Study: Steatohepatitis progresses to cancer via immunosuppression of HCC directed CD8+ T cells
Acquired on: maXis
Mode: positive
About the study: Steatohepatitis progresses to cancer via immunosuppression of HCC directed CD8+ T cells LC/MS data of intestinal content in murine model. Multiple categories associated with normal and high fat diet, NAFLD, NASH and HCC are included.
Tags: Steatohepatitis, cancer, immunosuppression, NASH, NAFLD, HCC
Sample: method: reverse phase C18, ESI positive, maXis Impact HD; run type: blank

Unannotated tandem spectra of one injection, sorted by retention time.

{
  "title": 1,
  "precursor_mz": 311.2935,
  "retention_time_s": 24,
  "Mz": [79.052,83.088,95.084,109.092,122.107,125.096,135.109,147.113,149.012,153.134,157.114,168.153,183.210,214.986,229.216,245.223,247.240,265.253,271.155,304.910,309.270,311.290],
  "h": [1245,2443,2581,1521,1521,1198,2305,2766,1705,1567,1613,1797,1290,1567,1567,2212,3779,3962,1337,1567,1290,10000]
}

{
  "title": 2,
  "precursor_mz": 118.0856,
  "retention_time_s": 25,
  "Mz": [98.974,118.086],
  "h": [822,10000]
}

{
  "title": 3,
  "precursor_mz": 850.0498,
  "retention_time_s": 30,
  "Mz": [175.987,250.919,266.927,315.936,328.970,357.954,500.994,543.938,563.967,567.762,635.955,658.900,675.983,693.304,694.955,695.979,723.459,750.791,807.901,807.998,808.997,850.050],
  "h": [715,659,452,452,603,433,659,433,697,452,734,659,904,904,452,866,471,452,791,10000,2561,6177]
}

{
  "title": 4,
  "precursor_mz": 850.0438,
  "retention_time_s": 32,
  "Mz": [183.957,253.988,335.903,337.960,338.168,359.937,411.947,453.935,549.151,563.532,564.957,675.977,676.981,738.811,764.419,807.574,807.864,808.003,808.148,808.926,810.052,850.047],
  "h": [614,712,811,737,712,762,836,688,663,663,909,958,836,786,688,688,1400,10000,639,737,909,4890]
}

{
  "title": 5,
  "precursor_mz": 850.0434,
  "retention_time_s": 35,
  "Mz": [167.938,182.970,218.943,230.922,236.958,248.945,253.943,254.974,340.237,340.924,544.955,595.841,655.977,665.094,675.980,676.984,693.992,751.888,807.998,808.999,809.996,850.046],
  "h": [302,302,340,290,277,302,277,277,416,403,277,327,340,479,919,453,466,340,10000,1927,718,1914]
}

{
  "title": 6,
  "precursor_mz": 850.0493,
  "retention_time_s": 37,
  "Mz": [298.954,319.938,385.116,432.004,471.931,482.009,506.230,610.996,655.962,675.978,676.972,695.993,696.997,700.971,704.815,807.818,807.891,808.002,808.652,808.997,810.015,850.046],
  "h": [411,283,360,386,334,411,475,424,309,848,283,411,283,283,296,527,399,10000,411,1620,501,3625]
}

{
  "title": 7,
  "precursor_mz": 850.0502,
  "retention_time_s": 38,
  "Mz": [161.036,245.940,246.926,319.934,411.934,431.942,434.298,440.003,441.989,451.957,543.959,563.945,655.970,675.974,693.988,751.840,770.456,808.003,808.997,809.959,810.011,850.039],
  "h": [543,825,583,1388,463,765,604,563,624,483,945,624,724,1368,765,724,523,10000,1770,684,503,5312]
}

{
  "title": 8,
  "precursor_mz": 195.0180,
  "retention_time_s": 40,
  "Mz": [113.102,132.962,135.043,136.046,149.059,171.989,172.984,173.981,175.060,183.123,192.005],
  "h": [3334,4525,2620,2857,2263,2740,2977,10000,3454,2857,5122]
}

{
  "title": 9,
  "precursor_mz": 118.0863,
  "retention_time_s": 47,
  "Mz": [98.978,118.086],
  "h": [424,10000]
}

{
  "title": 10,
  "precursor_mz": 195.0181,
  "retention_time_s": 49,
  "Mz": [84.961,93.914,131.004,132.958,134.996,135.042,138.992,142.985,145.015,149.130,152.955,155.977,165.124,166.983,171.990,173.975,178.002,188.972,195.017],
  "h": [4834,1834,9168,3999,3332,10000,3999,4165,4834,4165,4499,4665,5000,5664,6164,3166,3498,3332,5664]
}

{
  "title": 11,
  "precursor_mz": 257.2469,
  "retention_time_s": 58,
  "Mz": [86.034,98.975,103.076,111.985,134.942,146.104,155.977,157.098,157.121,163.073,196.994,198.989,210.011,214.927,215.029,215.204,215.918,215.988,233.989,239.174,253.889,257.248],
  "h": [888,1042,1853,927,888,1235,927,1274,695,965,1120,1235,540,811,772,772,734,965,772,656,888,10000]
}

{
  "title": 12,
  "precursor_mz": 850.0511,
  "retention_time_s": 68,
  "Mz": [87.883,226.964,245.939,246.919,248.895,299.921,411.953,451.964,461.805,514.177,543.968,563.967,564.955,627.421,657.552,663.747,676.000,693.986,695.922,808.001,809.007,809.164],
  "h": [582,383,366,715,599,848,466,383,383,915,815,1248,399,749,582,599,799,782,516,10000,1814,449]
}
